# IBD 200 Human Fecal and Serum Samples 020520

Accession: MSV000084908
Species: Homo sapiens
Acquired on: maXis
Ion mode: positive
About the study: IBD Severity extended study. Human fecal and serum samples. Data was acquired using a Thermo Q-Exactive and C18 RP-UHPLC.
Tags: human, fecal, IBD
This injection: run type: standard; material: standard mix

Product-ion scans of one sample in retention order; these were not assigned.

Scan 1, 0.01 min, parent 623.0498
(291.9410;44);(329.9609;47);(331.9541;98);(351.9618;66);(353.9536;73);(393.9711;182);(413.9771;138);(415.9726;164);(455.9893;210);(457.9857;76);(475.9958;226);(477.9906;343);(540.0067;999);(541.0089;142);(558.0172;354)

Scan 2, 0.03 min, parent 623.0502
(269.9352;47);(331.9550;68);(351.9616;62);(393.9697;192);(413.9767;114);(415.9716;101);(455.9869;162);(457.9833;61);(475.9921;170);(477.9884;328);(540.0057;999);(541.0101;95);(558.0176;316)

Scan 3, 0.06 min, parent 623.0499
(331.9542;82);(351.9606;62);(393.9710;139);(413.9784;124);(415.9709;120);(455.9893;99);(457.9840;49);(475.9953;146);(477.9900;321);(540.0061;999);(541.0092;104);(558.0176;294)

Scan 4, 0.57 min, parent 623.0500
(289.9443;58);(331.9542;98);(351.9623;69);(393.9707;179);(413.9765;139);(415.9723;112);(455.9877;174);(475.9948;167);(477.9901;354);(540.0062;999);(541.0075;101);(558.0176;338)

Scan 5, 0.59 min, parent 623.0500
(290.9301;46);(331.9533;70);(351.9587;43);(393.9713;212);(395.9667;48);(413.9770;132);(415.9714;107);(455.9862;174);(457.9868;55);(475.9944;153);(477.9892;360);(478.9919;43);(540.0063;999);(541.0076;126);(558.0169;340)

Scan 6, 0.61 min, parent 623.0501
(269.9362;45);(289.9440;60);(331.9518;66);(351.9607;51);(353.9586;56);(393.9702;175);(413.9782;124);(415.9729;105);(455.9884;151);(457.9828;61);(475.9940;207);(477.9885;313);(540.0076;999);(541.0067;105);(558.0181;295);(559.0141;43)

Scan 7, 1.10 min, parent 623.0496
(290.9258;55);(291.9391;52);(331.9536;83);(351.9633;85);(353.9548;46);(354.9422;43);(393.9709;192);(413.9786;129);(415.9747;131);(455.9881;161);(457.9811;63);(475.9959;190);(477.9905;410);(478.9865;69);(540.0061;999);(541.0066;129);(558.0179;328);(559.0212;57)

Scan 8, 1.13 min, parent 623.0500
(289.9420;51);(331.9542;104);(351.9574;54);(353.9550;46);(393.9706;172);(413.9760;124);(415.9727;112);(455.9871;156);(457.9816;46);(475.9933;193);(477.9893;323);(478.9907;42);(540.0050;999);(541.0086;84);(558.0170;266);(602.0190;47)

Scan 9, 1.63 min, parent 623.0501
(289.9429;48);(331.9505;78);(351.9599;69);(353.9583;56);(393.9726;192);(413.9760;84);(415.9721;126);(455.9891;149);(475.9946;186);(477.9870;341);(540.0072;999);(541.0082;134);(558.0177;308)

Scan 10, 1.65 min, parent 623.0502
(331.9550;86);(351.9590;62);(393.9732;145);(413.9781;160);(415.9737;85);(455.9892;141);(457.9875;51);(475.9936;196);(476.9917;42);(477.9894;321);(540.0057;999);(541.0104;130);(558.0167;319)

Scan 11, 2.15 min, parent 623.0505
(289.9440;56);(331.9521;103);(351.9590;77);(393.9704;159);(395.9639;50);(413.9749;99);(415.9709;141);(455.9873;150);(457.9839;70);(475.9940;172);(477.9898;350);(478.9852;47);(540.0059;999);(541.0065;93);(558.0186;324);(559.0152;45)

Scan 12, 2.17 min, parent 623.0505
(289.9438;45);(329.9562;46);(331.9532;64);(351.9599;49);(393.9722;188);(413.9767;97);(415.9728;93);(455.9882;158);(457.9825;64);(475.9933;188);(477.9881;378);(478.9922;49);(540.0074;999);(541.0120;106);(558.0172;310)

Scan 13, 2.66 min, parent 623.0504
(289.9440;64);(291.9380;49);(331.9523;114);(351.9605;51);(373.9608;51);(393.9706;198);(413.9762;138);(415.9730;118);(455.9874;164);(457.9869;57);(475.9949;239);(477.9881;402);(540.0063;999);(541.0060;128);(558.0153;412)

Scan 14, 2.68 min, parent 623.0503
(331.9532;62);(351.9623;77);(353.9559;65);(393.9705;240);(413.9807;126);(415.9741;128);(455.9901;157);(457.9840;59);(475.9932;160);(477.9879;375);(540.0054;999);(541.0071;141);(558.0184;315)

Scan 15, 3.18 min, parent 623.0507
(331.9532;84);(351.9593;75);(353.9545;45);(393.9699;221);(413.9789;93);(415.9734;177);(455.9892;188);(475.9938;176);(477.9893;406);(540.0065;999);(541.0110;132);(558.0172;310);(559.0207;43)

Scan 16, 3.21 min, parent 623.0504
(289.9439;47);(331.9535;79);(351.9606;87);(373.9625;59);(393.9720;147);(413.9763;126);(415.9743;117);(455.9869;182);(457.9797;58);(475.9925;205);(477.9890;452);(478.9938;49);(540.0064;999);(541.0073;111);(558.0166;362)

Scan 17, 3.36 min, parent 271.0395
(65.0388;166);(66.0418;17);(80.0499;86);(92.0495;999);(93.0522;55);(108.0441;964);(109.0481;53);(110.0600;16);(116.0272;118);(120.0558;26);(156.0109;202);(157.0140;13)

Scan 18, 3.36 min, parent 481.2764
(70.0651;726);(156.0087;999)

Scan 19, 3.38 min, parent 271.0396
(65.0386;241);(66.0416;14);(75.0010;13);(80.0499;99);(92.0493;939);(93.0525;56);(108.0441;999);(109.0472;66);(110.0600;36);(115.0202;14);(116.0277;101);(118.0259;11);(120.0554;15);(156.0108;232);(157.0154;14)

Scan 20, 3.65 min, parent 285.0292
(65.0396;25);(92.0496;620);(93.0511;11);(108.0443;909);(109.0484;74);(120.0547;17);(130.0173;68);(131.0161;11);(132.0174;16);(156.0109;999);(157.0145;75);(158.0070;46);(219.0436;17)

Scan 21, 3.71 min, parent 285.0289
(65.0388;110);(80.0496;65);(92.0494;939);(93.0520;63);(97.0632;15);(108.0442;999);(109.0463;73);(110.0598;29);(130.0175;59);(132.0142;23);(139.0076;21);(156.0116;243);(158.0056;16)

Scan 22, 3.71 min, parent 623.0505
(331.9529;83);(351.9572;55);(393.9683;168);(395.9693;57);(413.9765;113);(415.9725;116);(455.9888;104);(475.9909;157);(477.9884;431);(540.0049;999);(541.0051;91);(558.0145;331)

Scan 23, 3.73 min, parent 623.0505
(269.9394;47);(289.9403;44);(290.9260;41);(291.9375;49);(331.9529;92);(351.9598;77);(393.9702;176);(413.9793;144);(415.9711;121);(455.9881;174);(457.9797;53);(475.9943;177);(477.9895;360);(478.9861;67);(540.0059;999);(541.0096;89);(558.0146;331);(559.0232;63)

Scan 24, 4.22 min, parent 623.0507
(289.9422;68);(290.9285;45);(331.9551;82);(351.9577;41);(353.9554;49);(393.9715;162);(395.9670;44);(413.9792;98);(415.9709;92);(455.9889;182);(457.9810;70);(475.9939;176);(477.9902;364);(478.9841;44);(540.0055;999);(541.0103;134);(558.0162;272)

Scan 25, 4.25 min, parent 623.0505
(289.9415;44);(331.9540;84);(351.9603;70);(393.9702;165);(413.9738;139);(415.9720;119);(455.9860;140);(457.9889;49);(475.9927;174);(477.9877;300);(540.0063;999);(541.0070;136);(558.0167;304)

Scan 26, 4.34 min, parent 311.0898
(65.0391;42);(80.0498;45);(92.0494;486);(93.0538;45);(99.0551;42);(108.0441;718);(109.0460;27);(110.0585;20);(124.0507;38);(125.0576;59);(127.0503;49);(140.0457;22);(141.0524;117);(154.0608;155);(155.0673;57);(156.0104;228);(156.0765;999);(157.0788;81);(173.0579;140);(218.0233;51);(230.0803;45);(245.1027;54)

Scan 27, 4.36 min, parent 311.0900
(65.0386;55);(80.0493;50);(92.0494;495);(93.0535;47);(99.0545;26);(108.0443;738);(109.0477;35);(110.0594;23);(124.0502;37);(125.0578;49);(126.0664;37);(127.0499;49);(141.0527;117);(154.0611;139);(155.0677;72);(156.0112;208);(156.0764;999);(157.0794;89);(173.0580;140);(218.0226;55);(230.0803;20);(245.1026;55)

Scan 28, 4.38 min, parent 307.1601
(65.0402;59);(80.0493;83);(92.0489;723);(108.0442;807);(124.0512;156);(139.0023;61);(141.0517;148);(153.0396;55);(154.0609;138);(156.0097;151);(156.0771;999);(173.0586;153);(218.0214;58)

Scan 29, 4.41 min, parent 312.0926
(92.0496;218);(93.0526;23);(95.0481;20);(108.0444;259);(109.0482;33);(123.0430;24);(127.0480;17);(137.0588;19);(141.0512;42);(154.0611;93);(155.0654;42);(156.0102;482);(156.0759;999);(157.0163;30);(157.0811;53);(173.0589;53);(218.0226;160);(219.0275;35);(230.0810;24);(231.0807;17);(245.1030;180);(246.1079;54)

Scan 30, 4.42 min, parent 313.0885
(92.0499;166);(93.0545;25);(108.0439;386);(109.0492;36);(123.0777;26);(125.0588;26);(127.0479;26);(154.0616;103);(155.0692;92);(156.0113;486);(156.0766;999);(157.0142;28);(157.0804;83);(173.0597;73);(214.9317;21);(218.0215;187);(219.0215;21);(230.0769;32);(245.1030;171);(246.1084;33);(311.0804;258);(313.0872;34)

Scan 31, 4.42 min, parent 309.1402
(92.0489;233);(93.0577;23);(108.0444;294);(110.0610;20);(121.0624;28);(123.0423;36);(125.0595;33);(127.0488;58);(154.0617;69);(155.0665;103);(156.0110;514);(156.0768;999);(157.0129;25);(157.0775;39);(173.0584;44);(179.0646;22);(218.0228;117);(230.0763;40);(245.1042;186);(249.1057;28);(253.0749;25);(307.1498;48)

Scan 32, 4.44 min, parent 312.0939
(65.0385;50);(92.0489;217);(108.0440;361);(109.0495;58);(123.0421;79);(124.0499;33);(137.0561;33);(141.0511;47);(154.0619;66);(155.0716;97);(156.0109;512);(156.0763;999);(157.0142;49);(157.0782;114);(173.0559;32);(218.0222;85);(245.1026;127);(246.1059;58);(247.1139;33)

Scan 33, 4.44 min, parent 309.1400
(92.0494;314);(108.0438;585);(109.0482;54);(121.0617;83);(127.0499;48);(154.0625;103);(156.0109;683);(156.0760;999);(173.0575;110);(179.0670;57);(181.0736;39);(218.0241;169);(230.0796;73);(237.1076;73);(245.1034;172)

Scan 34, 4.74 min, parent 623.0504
(331.9565;92);(351.9579;69);(393.9718;213);(413.9765;104);(415.9715;119);(455.9877;164);(457.9848;57);(475.9934;195);(477.9897;333);(540.0060;999);(541.0056;102);(558.0187;311)

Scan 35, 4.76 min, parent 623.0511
(289.9417;63);(331.9554;78);(333.9496;57);(351.9581;62);(393.9706;182);(413.9775;137);(415.9741;121);(455.9870;167);(457.9836;53);(475.9951;179);(477.9891;346);(540.0046;999);(541.0103;136);(558.0169;314)

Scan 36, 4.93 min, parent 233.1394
(91.0547;539);(103.0543;82);(105.0697;141);(115.0537;211);(117.0695;204);(129.0682;95);(141.0687;95);(153.0685;112);(154.0762;89);(155.0590;73);(178.0768;237);(190.0774;205);(191.0838;461);(192.0900;136);(202.0783;233);(203.0852;999);(204.0921;423);(205.0986;210);(216.0932;83);(217.1022;457);(218.1075;491);(219.1123;100)

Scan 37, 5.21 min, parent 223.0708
(91.0558;100);(149.0287;78);(153.0220;55);(190.9527;54);(191.0003;569);(191.9964;58);(207.0324;999);(208.0308;129);(209.0125;422);(210.0147;113);(211.0094;66)

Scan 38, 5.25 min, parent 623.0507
(125.9911;49);(289.9441;43);(331.9574;71);(351.9622;65);(353.9556;54);(393.9698;180);(395.9662;40);(413.9720;89);(415.9738;126);(455.9887;176);(457.9826;79);(475.9927;163);(477.9892;319);(478.9878;41);(540.0067;999);(541.0114;119);(558.0157;323)

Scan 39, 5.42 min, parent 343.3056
(95.0858;124);(97.0628;80);(98.9742;63);(123.0808;62);(153.0193;53);(183.1754;64);(240.2312;999);(241.2311;107);(267.1305;59);(272.1337;53)

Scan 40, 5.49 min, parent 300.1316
(99.0465;15);(105.0715;15);(184.1116;265);(185.1151;79);(196.1118;20);(212.1077;299);(213.1061;43);(268.0966;999);(269.0992;126);(270.1022;33)

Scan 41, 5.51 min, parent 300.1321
(184.1122;226);(185.1155;62);(212.0703;16);(212.1069;329);(213.1108;71);(268.0965;999);(269.0992;149);(270.0996;28);(286.1049;25)

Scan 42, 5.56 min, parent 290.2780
(74.0613;108);(88.0766;549);(118.0857;169);(158.9977;56);(242.2476;999);(243.2490;55);(272.2593;70)

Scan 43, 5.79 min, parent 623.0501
(289.9424;47);(331.9529;95);(351.9591;82);(393.9702;195);(413.9775;128);(415.9712;72);(455.9870;149);(457.9798;46);(475.9974;128);(477.9898;332);(540.0067;999);(541.0104;129);(558.0171;297)

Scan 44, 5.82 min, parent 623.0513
(331.9529;75);(351.9589;63);(393.9709;196);(413.9740;76);(415.9703;105);(455.9860;210);(475.9958;131);(477.9884;368);(540.0056;999);(541.0043;85);(558.0168;339);(559.0220;50)

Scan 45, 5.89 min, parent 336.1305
(212.1055;68);(268.0969;82);(269.1014;85);(308.0890;999);(309.0933;88);(310.0927;47)

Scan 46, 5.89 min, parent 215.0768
(84.9970;632);(184.1115;784);(188.3412;183);(212.1073;999)

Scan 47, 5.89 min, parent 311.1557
(184.1122;189);(185.1164;10);(196.1116;18);(212.1073;259);(213.1097;18);(240.1024;27);(268.0964;999);(269.1001;56);(286.1058;17)

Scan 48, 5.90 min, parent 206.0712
(75.7550;176);(184.1111;999);(196.1103;203)

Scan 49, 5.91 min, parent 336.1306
(184.1117;148);(185.1151;60);(212.1063;190);(213.1102;92);(268.0971;584);(269.0999;405);(270.1022;68);(280.0638;208);(281.0676;167);(298.0755;202);(299.0779;103);(308.0894;999);(309.0923;120);(316.0855;160);(317.0880;107);(334.0974;86)

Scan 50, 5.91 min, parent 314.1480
(184.1121;152);(185.1158;21);(196.1125;12);(212.1070;225);(213.1110;36);(240.1026;14);(268.0967;999);(269.1000;157);(270.1034;17);(286.1073;16)

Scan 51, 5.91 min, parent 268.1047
(128.0619;15);(129.0683;23);(141.0693;11);(154.0649;13);(156.0806;52);(168.0808;18);(182.0950;10);(183.1053;19);(184.1119;999);(185.1152;125);(186.1203;11);(196.1110;28);(212.1070;425);(213.1111;64);(240.1034;13)

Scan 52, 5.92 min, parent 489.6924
(305.0784;18);(314.0885;16);(319.0967;87);(328.1025;155);(329.1047;13);(333.1123;875);(333.3028;21);(334.1142;97);(335.1101;20);(336.1252;13);(342.1175;999);(343.1195;124);(344.1166;13);(354.1246;23);(487.0584;14)

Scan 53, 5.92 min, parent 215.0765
(56.9660;157);(84.9618;175);(84.9965;311);(117.0549;90);(123.0857;95);(154.0633;113);(156.0789;81);(184.1129;943);(196.1132;91);(212.1065;999);(213.1050;107)

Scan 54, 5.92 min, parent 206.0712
(56.9654;145);(82.9818;88);(84.9598;116);(84.9956;479);(144.0923;110);(149.0617;109);(184.1131;999);(185.1175;202);(196.1156;103)

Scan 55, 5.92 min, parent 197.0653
(79.0578;199);(122.0572;189);(174.9709;337);(184.1137;999);(185.1162;235)

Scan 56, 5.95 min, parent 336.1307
(184.1116;460);(185.1161;250);(212.1063;354);(213.1122;178);(235.0974;41);(240.0997;52);(252.0716;67);(268.0970;723);(269.1012;407);(270.0810;51);(270.1033;102);(280.0637;441);(281.0682;213);(284.0616;50);(298.0748;331);(299.0814;212);(300.0861;46);(308.0889;999);(309.0924;179);(316.0841;250);(317.0907;182);(334.0960;107)

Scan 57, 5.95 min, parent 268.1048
(128.0627;12);(129.0694;17);(155.0712;20);(156.0802;61);(167.0761;10);(168.0813;21);(169.0871;11);(180.0809;15);(183.1042;13);(184.1120;999);(185.1140;110);(186.1232;11);(196.1122;21);(212.1068;458);(213.1101;73);(240.1030;14)

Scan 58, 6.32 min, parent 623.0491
(291.9366;43);(331.9539;105);(351.9595;75);(353.9566;51);(373.9612;50);(393.9683;132);(413.9746;92);(415.9718;132);(455.9865;163);(457.9867;63);(475.9926;153);(477.9901;318);(540.0059;999);(541.0081;103);(558.0156;298)

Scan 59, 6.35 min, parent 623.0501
(331.9573;57);(351.9639;105);(373.9648;57);(393.9709;204);(413.9801;97);(415.9718;131);(455.9871;202);(457.9804;97);(475.9953;208);(477.9882;384);(478.9898;56);(540.0059;999);(541.0159;77);(558.0178;311);(559.0156;78)

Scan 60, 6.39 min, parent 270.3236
(81.0706;40);(102.1278;97);(103.1326;50);(184.2058;47);(186.2220;999);(187.2249;100)

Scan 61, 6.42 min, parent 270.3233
(85.0999;61);(102.1280;100);(123.0798;87);(139.0092;118);(184.2083;54);(186.2213;999);(187.2227;68)

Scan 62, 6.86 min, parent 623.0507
(269.9403;39);(289.9428;76);(291.9384;42);(331.9554;65);(353.9528;53);(393.9729;195);(413.9806;105);(415.9724;107);(455.9896;162);(475.9930;150);(477.9896;364);(540.0064;999);(541.0106;108);(558.0178;344)

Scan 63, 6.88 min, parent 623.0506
(289.9462;49);(331.9529;70);(351.9627;46);(353.9640;48);(393.9701;121);(413.9752;102);(415.9720;130);(455.9877;165);(475.9911;174);(477.9909;337);(478.9910;55);(540.0080;999);(541.0080;92);(558.0167;316)
